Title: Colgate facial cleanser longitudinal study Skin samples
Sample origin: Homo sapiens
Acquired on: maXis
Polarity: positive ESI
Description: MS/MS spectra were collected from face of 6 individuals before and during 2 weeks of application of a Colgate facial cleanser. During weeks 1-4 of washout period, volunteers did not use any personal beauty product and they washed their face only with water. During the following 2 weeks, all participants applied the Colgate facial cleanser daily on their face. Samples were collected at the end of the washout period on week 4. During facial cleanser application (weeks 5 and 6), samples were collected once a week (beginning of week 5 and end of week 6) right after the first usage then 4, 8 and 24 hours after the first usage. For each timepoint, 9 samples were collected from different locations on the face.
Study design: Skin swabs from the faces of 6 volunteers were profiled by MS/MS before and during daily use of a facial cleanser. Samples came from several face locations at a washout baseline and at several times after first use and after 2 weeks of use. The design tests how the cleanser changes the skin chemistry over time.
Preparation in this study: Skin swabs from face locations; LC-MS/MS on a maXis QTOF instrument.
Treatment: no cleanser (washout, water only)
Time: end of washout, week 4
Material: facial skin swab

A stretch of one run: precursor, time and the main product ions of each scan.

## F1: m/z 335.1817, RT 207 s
mz,intensity
335.181,999
167.075,92
319.193,88
333.203,79
294.222,76
177.071,74
203.069,72
141.096,70
107.084,68
164.073,67

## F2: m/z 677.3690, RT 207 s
mz,intensity
133.085,999
177.112,815
89.060,788
351.215,629
677.372,591
221.138,499
239.151,481
283.171,473
415.267,382
155.067,365

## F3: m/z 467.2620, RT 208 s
mz,intensity
467.261,999
465.242,885
133.085,745
89.060,325
305.155,246
351.179,190
177.111,185
87.046,176
110.036,152
308.148,145

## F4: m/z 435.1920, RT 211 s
mz,intensity
435.196,999
191.112,336
235.092,329
433.242,284
433.209,279
416.247,264
206.081,236
418.185,233
125.095,231
417.226,199

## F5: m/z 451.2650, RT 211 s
mz,intensity
451.266,999
449.252,596
209.079,111
433.259,108
449.208,104
123.114,99
177.113,93
291.166,86
422.155,84
133.091,82

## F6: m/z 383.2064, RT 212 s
mz,intensity
383.201,999
381.189,409
381.230,273
365.195,234
265.143,229
99.081,226
331.146,219
169.068,213
209.167,205
347.185,193

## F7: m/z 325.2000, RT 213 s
mz,intensity
325.200,999
323.133,438
289.178,429
231.175,425
323.201,396
150.136,347
251.154,314
268.161,314
97.067,281
216.092,281

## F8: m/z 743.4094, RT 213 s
mz,intensity
133.083,999
177.113,955
327.196,581
459.285,565
333.206,486
181.050,446
221.137,410
265.131,402
371.114,394
481.268,390

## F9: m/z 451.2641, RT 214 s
mz,intensity
451.265,999
449.214,161
449.247,159
170.062,79
318.184,72
331.120,70
433.171,67
393.177,66
433.246,65
303.096,63

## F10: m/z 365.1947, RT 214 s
mz,intensity
365.190,999
363.179,387
322.111,165
363.214,146
349.227,126
215.124,121
347.205,117
215.092,97
307.190,96
321.194,93

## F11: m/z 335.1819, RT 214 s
mz,intensity
335.180,999
189.118,265
167.066,238
101.059,234
226.116,234
333.195,224
178.066,210
320.166,203
184.098,185
291.142,185

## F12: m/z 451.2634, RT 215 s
mz,intensity
451.265,999
449.251,338
434.260,93
254.120,84
210.122,78
297.114,65
283.057,62
302.111,59
180.135,57
239.126,57

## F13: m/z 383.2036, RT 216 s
mz,intensity
383.207,999
381.188,453
347.213,374
145.055,253
215.131,253
103.040,248
323.147,248
171.084,228
183.093,222
353.112,217

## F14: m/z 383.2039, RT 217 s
mz,intensity
383.205,999
381.190,212
225.111,153
123.043,134
252.130,124
125.090,87
183.102,86
251.122,84
315.082,84
176.081,80

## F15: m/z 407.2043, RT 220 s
mz,intensity
407.200,999
251.126,440
405.193,151
405.255,99
215.130,84
391.222,79
167.063,71
308.154,68
287.104,66
391.195,57

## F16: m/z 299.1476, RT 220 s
mz,intensity
107.047,999
299.143,931
257.249,388
191.100,323
281.161,258
177.089,242
109.102,237
81.071,211
268.095,182
297.132,182

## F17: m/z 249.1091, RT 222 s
mz,intensity
249.111,999
95.082,119
213.116,110
159.115,97
107.081,95
191.065,91
179.033,67
221.068,59
231.132,46
214.929,35

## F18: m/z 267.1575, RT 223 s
mz,intensity
267.155,999
249.143,135
209.094,100
95.049,87
207.174,86
181.118,74
249.174,74
159.115,73
109.098,72
227.197,67

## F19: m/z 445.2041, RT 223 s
mz,intensity
445.206,999
443.210,168
103.078,158
429.257,157
177.110,147
293.215,138
276.085,129
89.060,118
443.254,116
277.146,114

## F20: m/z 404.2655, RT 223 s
mz,intensity
251.121,999
106.068,437
377.212,429
285.234,379
238.103,296
368.218,279
148.050,262
169.117,262
225.145,262
311.097,262

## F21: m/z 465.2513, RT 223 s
mz,intensity
465.251,999
133.086,947
177.111,537
89.058,354
463.235,280
251.123,188
199.121,182
327.209,180
462.247,157
139.083,140

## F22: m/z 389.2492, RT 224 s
mz,intensity
389.249,999
181.048,220
337.096,187
297.117,104
353.242,104
235.100,99
299.199,96
373.326,96
387.152,95
293.093,94

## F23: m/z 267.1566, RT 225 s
mz,intensity
224.057,999
249.107,789
125.059,769
174.060,699
184.033,689
85.032,669
207.134,609
171.119,540
213.113,519
123.080,509

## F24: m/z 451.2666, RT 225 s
mz,intensity
451.265,999
449.248,300
433.258,90
163.042,86
207.067,79
161.058,75
153.091,66
178.107,65
168.076,62
336.187,60

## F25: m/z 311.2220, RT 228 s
mz,intensity
293.212,999
211.168,504
275.199,502
311.224,500
151.035,293
109.101,250
155.101,211
193.158,209
207.139,167
169.122,164

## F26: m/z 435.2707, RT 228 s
mz,intensity
435.266,999
243.125,238
433.216,226
433.293,220
433.244,195
351.190,164
344.250,156
250.118,154
417.264,152
159.114,150

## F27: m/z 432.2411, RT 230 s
mz,intensity
279.230,999
233.081,891
413.211,668
83.051,632
123.043,566
258.111,566
213.014,536
294.216,536
361.275,530
79.055,518

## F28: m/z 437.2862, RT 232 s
mz,intensity
437.287,999
435.261,217
181.051,56
391.213,45
419.276,43
249.039,42
250.145,34
186.061,34
321.247,31
123.079,31

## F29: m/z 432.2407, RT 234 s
mz,intensity
245.140,999
133.087,992
414.250,970
143.106,903
235.093,771
239.141,764
201.116,735
311.225,632
257.078,595
430.235,595

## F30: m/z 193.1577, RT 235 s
mz,intensity
193.161,999
175.151,278
161.060,266
105.072,210
135.123,165
160.984,157
133.101,148
175.072,127
183.014,65

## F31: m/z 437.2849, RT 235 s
mz,intensity
437.287,999
435.272,296
435.239,191
109.103,105
419.264,97
233.071,61
393.222,59
205.121,58
405.264,58
225.107,55

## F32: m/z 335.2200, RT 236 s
mz,intensity
335.215,999
150.066,206
177.128,172
168.075,167
277.152,160
234.169,151
99.080,149
251.163,149
111.078,147
149.055,145

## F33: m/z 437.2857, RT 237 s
mz,intensity
437.288,999
435.272,422
435.234,255
167.071,115
419.269,113
209.075,105
251.127,82
103.042,81
229.143,79
149.137,77

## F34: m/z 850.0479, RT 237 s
mz,intensity
808.000,999
850.052,282
809.011,127
675.984,106
319.935,70
183.114,64
131.087,61
237.086,58
379.239,51
177.093,49

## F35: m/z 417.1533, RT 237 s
mz,intensity
191.071,999
417.155,932
181.051,679
263.085,505
167.074,491
383.203,370
381.217,331
283.150,320
357.135,309
125.098,291

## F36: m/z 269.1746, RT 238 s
mz,intensity
269.177,999
195.140,165
159.115,128
179.141,124
135.079,71
162.137,66
111.086,64
267.136,63
149.131,60
177.126,57

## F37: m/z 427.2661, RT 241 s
mz,intensity
427.268,999
425.243,403
153.090,206
179.105,194
175.068,169
83.051,162
227.100,152
99.043,146
425.210,145
425.282,137

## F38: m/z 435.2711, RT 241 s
mz,intensity
435.271,999
261.110,71
403.144,65
212.128,55
165.080,52
433.307,51
433.219,47
191.075,46
337.143,46
433.256,46

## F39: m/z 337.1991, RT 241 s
mz,intensity
337.197,999
335.214,305
98.063,146
219.173,136
321.219,132
197.192,121
311.052,119
221.135,115
281.086,113
120.006,108

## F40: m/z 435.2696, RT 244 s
mz,intensity
435.268,999
401.214,145
433.248,140
433.214,118
419.270,92
181.050,81
179.113,70
261.116,67
418.252,67
417.263,66

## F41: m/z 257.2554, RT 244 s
mz,intensity
257.253,999
163.073,615
212.200,281
240.128,175
105.036,148
213.203,148
93.069,120
129.054,119
183.104,103
247.034,100

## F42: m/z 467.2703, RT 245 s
mz,intensity
467.272,999
449.263,256
465.259,170
251.124,90
157.126,45
447.248,44
431.257,42
450.262,38
91.057,35
309.169,35

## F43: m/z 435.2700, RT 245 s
mz,intensity
435.271,999
433.259,75
433.224,65
215.125,51
217.089,49
390.156,41
335.177,37
417.208,37
161.058,36
348.179,36

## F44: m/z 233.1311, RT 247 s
mz,intensity
233.134,999
191.089,332
97.058,210
91.053,136
203.083,118
216.100,112
217.086,112
202.081,76
218.097,74
165.072,67

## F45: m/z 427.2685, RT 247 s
mz,intensity
167.074,999
153.094,979
179.107,979
425.308,939
151.114,919
237.151,899
409.301,829
113.096,799
425.168,789
125.094,739

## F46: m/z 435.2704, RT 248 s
mz,intensity
435.272,999
433.259,104
433.220,100
319.148,65
417.215,58
251.128,51
417.261,47
261.112,46
223.100,39
163.072,35

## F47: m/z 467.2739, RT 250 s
mz,intensity
467.275,999
465.252,229
449.273,145
450.256,71
433.212,60
229.135,59
121.070,54
199.060,52
301.151,47
161.066,45

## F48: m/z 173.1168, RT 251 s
mz,intensity
173.118,999
155.106,194
109.100,186
122.018,125
149.937,125
163.019,92
119.083,82
145.047,72

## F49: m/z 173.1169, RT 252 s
mz,intensity
95.086,999
137.098,638
109.104,534
148.972,458
154.151,444
149.956,375
155.101,312
119.084,298

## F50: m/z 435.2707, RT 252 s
mz,intensity
435.269,999
433.239,124
291.188,97
99.040,58
417.266,55
233.158,45
183.078,44
250.148,44
335.181,41
415.238,34

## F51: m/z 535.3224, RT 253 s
mz,intensity
535.324,999
133.084,234
177.113,230
533.321,223
117.090,118
519.369,113
205.124,108
311.266,108
532.275,108
159.101,106

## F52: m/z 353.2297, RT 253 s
mz,intensity
353.227,999
351.212,540
167.112,139
163.148,99
309.108,94
189.129,91
165.048,87
317.167,85
336.195,81
293.204,79

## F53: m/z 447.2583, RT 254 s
mz,intensity
447.254,999
445.222,108
411.237,85
193.047,68
130.084,65
90.062,49
149.071,49
431.244,47
428.226,43
141.122,41

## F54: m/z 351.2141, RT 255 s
mz,intensity
351.211,999
349.204,206
147.116,129
291.148,118
101.057,117
295.181,108
293.152,107
141.092,101
144.099,101
243.140,99

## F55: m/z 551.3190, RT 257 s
mz,intensity
551.320,999
549.302,711
549.360,292
351.179,259
184.071,245
337.095,235
207.070,213
548.348,211
394.189,203
265.114,197

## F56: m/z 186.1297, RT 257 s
mz,intensity
163.115,999
167.109,589
93.034,534
127.095,380
159.097,356
169.088,248

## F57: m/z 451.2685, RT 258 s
mz,intensity
451.270,999
415.235,293
227.127,222
449.265,216
245.139,170
233.079,165
239.119,139
246.145,113
234.087,102
397.218,102

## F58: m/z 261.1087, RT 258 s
mz,intensity
200.199,999
141.057,986
97.102,919
172.118,732
142.999,692
201.165,599
202.121,586
244.161,586
221.020,533
258.944,506

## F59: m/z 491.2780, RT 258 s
mz,intensity
245.138,999
489.278,751
227.128,622
489.247,605
239.122,433
289.070,426
181.124,317
251.121,314
455.268,298
473.273,294

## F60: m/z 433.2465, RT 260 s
mz,intensity
317.173,999
159.114,618
297.175,612
415.229,548
417.259,500
135.082,483
167.109,483
165.089,456
150.137,446
397.218,446

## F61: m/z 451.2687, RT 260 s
mz,intensity
451.269,999
449.249,791
393.230,205
191.073,152
269.147,150
331.201,145
431.344,136
145.099,134
123.046,131
147.114,129

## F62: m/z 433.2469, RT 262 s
mz,intensity
177.058,999
417.261,967
227.122,864
415.223,864
413.170,760
397.218,741
246.146,722
431.246,619
335.178,587
229.142,548

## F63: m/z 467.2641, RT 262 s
mz,intensity
467.263,999
465.246,685
99.043,282
433.299,247
429.270,206
191.135,193
251.119,169
167.104,167
178.066,158
251.073,158

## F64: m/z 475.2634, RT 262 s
mz,intensity
475.269,999
133.087,254
177.117,238
146.078,193
171.102,156
299.169,151
107.048,141
217.112,141
173.099,139
287.063,139

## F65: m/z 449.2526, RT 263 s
mz,intensity
449.254,999
447.230,314
309.162,215
195.101,203
433.253,189
109.102,155
349.234,142
80.020,133
291.160,128
99.038,110

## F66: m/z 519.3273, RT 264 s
mz,intensity
519.329,999
517.305,382
245.140,141
305.135,134
133.085,133
211.133,133
477.295,129
265.180,122
125.101,118
212.136,118

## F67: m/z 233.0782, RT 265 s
mz,intensity
233.075,999
197.117,188
224.088,149
93.057,146
192.941,146
145.014,110
217.098,102
173.043,83
229.051,83
121.096,34

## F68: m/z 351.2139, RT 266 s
mz,intensity
351.210,999
349.210,274
206.084,214
187.119,201
331.226,198
333.180,193
165.119,170
334.187,170
295.124,167
108.089,159

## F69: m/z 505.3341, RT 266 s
mz,intensity
505.338,999
503.298,197
176.133,94
143.105,90
210.113,75
416.153,70
486.285,70
164.078,66
210.156,57
217.150,56

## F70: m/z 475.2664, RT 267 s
mz,intensity
473.256,999
209.155,975
133.089,909
459.258,715
233.160,699
285.156,699
421.279,682
137.057,642
343.063,617
439.244,617

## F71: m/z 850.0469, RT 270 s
mz,intensity
808.000,999
850.052,731
808.997,185
675.987,184
435.272,109
227.151,81
563.960,76
228.911,75
229.121,74
97.067,68

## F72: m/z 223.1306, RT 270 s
mz,intensity
223.131,999
177.050,64
181.087,56

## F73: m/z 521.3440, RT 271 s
mz,intensity
521.347,999
519.327,684
519.300,599
251.123,134
451.199,121
115.077,110
505.302,106
283.166,103
321.203,100
225.187,98

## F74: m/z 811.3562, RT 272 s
mz,intensity
243.050,999
233.028,987
359.060,666
539.123,641
377.070,492
215.016,210
521.104,209
244.052,196
503.102,183
184.070,157

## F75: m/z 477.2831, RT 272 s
mz,intensity
475.269,999
291.162,548
475.302,470
171.120,398
159.048,353
300.106,304
307.164,293
117.052,282
209.112,271
193.157,267

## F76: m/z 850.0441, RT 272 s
mz,intensity
808.000,999
850.049,427
809.008,231
421.297,143
675.987,129
583.969,97
543.963,73
235.155,72
328.960,68
237.170,67

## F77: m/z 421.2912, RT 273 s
mz,intensity
421.291,999
419.272,188
419.233,99
403.292,90
419.203,72
110.069,48
383.150,43
123.081,41
181.046,41
243.162,38

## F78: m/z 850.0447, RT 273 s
mz,intensity
807.997,999
850.055,355
809.014,264
675.981,173
523.952,134
847.437,97
197.125,82
271.158,79
461.312,78
810.011,78

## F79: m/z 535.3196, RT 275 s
mz,intensity
535.324,999
533.306,474
107.083,145
532.302,134
251.131,120
435.286,120
349.201,116
517.328,110
195.096,106
235.970,106

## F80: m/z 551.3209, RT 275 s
mz,intensity
551.316,999
549.361,439
549.323,324
335.178,306
549.264,271
167.071,232
393.231,177
548.296,174
522.203,168
207.137,163

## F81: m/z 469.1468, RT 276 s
mz,intensity
469.146,999
467.252,112
453.337,44
467.187,43
405.182,38
89.057,38
467.295,38
450.303,37
183.109,36
311.204,34

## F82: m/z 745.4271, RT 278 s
mz,intensity
240.231,999
343.295,844
241.235,188
344.297,174
365.279,72
262.207,26
345.303,22
242.237,20
297.158,18
183.175,17

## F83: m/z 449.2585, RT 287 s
mz,intensity
449.261,999
431.250,226
447.237,71
99.083,61
432.260,60
433.258,59
139.109,56
318.132,53
174.073,51
121.043,50

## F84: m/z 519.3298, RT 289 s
mz,intensity
519.332,999
517.290,222
303.187,86
501.305,84
139.083,83
403.203,81
505.244,79
317.166,76
250.906,74
143.105,70

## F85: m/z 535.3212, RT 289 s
mz,intensity
535.322,999
184.070,481
533.311,469
309.169,330
533.273,296
325.107,281
164.113,180
393.226,163
389.252,159
191.107,152

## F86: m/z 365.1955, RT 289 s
mz,intensity
365.198,999
363.215,920
347.193,878
309.242,557
187.077,466
101.063,418
235.080,418
205.082,387
150.046,381
208.037,381

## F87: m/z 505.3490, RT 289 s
mz,intensity
505.348,999
503.329,420
503.288,376
298.156,145
339.231,131
291.151,118
269.135,114
151.081,106
227.141,104
155.104,103

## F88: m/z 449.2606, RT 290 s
mz,intensity
449.259,999
431.249,200
447.274,155
447.239,127
139.114,124
311.171,114
249.160,107
279.191,107
123.076,105
175.156,105

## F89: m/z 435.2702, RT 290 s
mz,intensity
435.271,999
433.247,463
433.150,371
403.104,183
417.252,149
358.097,133
404.104,129
433.290,126
360.089,113
206.066,98

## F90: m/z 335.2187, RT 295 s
mz,intensity
171.139,999
335.216,956
333.202,459
298.278,287
316.276,264
169.087,250
109.061,221
145.100,215
172.143,215
177.086,215

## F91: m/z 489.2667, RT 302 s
mz,intensity
489.273,999
487.298,578
341.262,187
177.123,179
345.203,177
447.214,177
121.106,174
231.139,166
109.097,164
146.106,161

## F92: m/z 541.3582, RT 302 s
mz,intensity
171.135,999
541.356,841
217.141,661
539.291,628
487.348,568
184.076,524
192.046,497
327.171,442
498.690,442
527.349,426

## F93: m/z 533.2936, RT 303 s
mz,intensity
533.301,999
531.326,306
233.117,210
531.287,196
391.219,167
436.256,144
429.285,135
387.214,129
481.310,127
345.240,126

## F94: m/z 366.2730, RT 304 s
mz,intensity
366.270,999
156.078,324
348.250,117
234.191,103
110.075,78
157.075,78
227.149,74
203.188,72
349.265,72
149.128,60

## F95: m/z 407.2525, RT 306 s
mz,intensity
407.257,999
389.244,179
405.257,81
257.044,77
235.129,75
121.039,71
95.091,55
171.139,52
203.139,51
363.212,51

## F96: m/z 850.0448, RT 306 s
mz,intensity
808.002,999
850.051,349
809.001,265
675.990,123
543.962,105
171.140,103
294.278,77
172.140,68
246.921,61
209.161,56

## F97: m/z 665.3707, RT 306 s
mz,intensity
665.374,999
351.212,544
663.375,516
209.154,423
335.226,407
349.200,375
607.359,342
127.074,334
359.193,330
305.176,322

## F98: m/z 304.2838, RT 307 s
mz,intensity
304.288,999
286.279,348
153.093,282
287.194,263
251.242,250
263.071,250
157.086,197
302.245,160
256.257,153
269.213,144

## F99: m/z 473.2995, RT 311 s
mz,intensity
473.295,999
471.158,563
268.262,387
206.040,280
227.147,257
411.241,257
269.261,239
471.239,227
335.339,202
203.101,192

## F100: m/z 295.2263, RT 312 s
mz,intensity
277.219,999
179.142,896
279.231,684
125.098,670
109.062,616
215.177,602
153.090,581
129.094,568
93.068,554
278.214,554
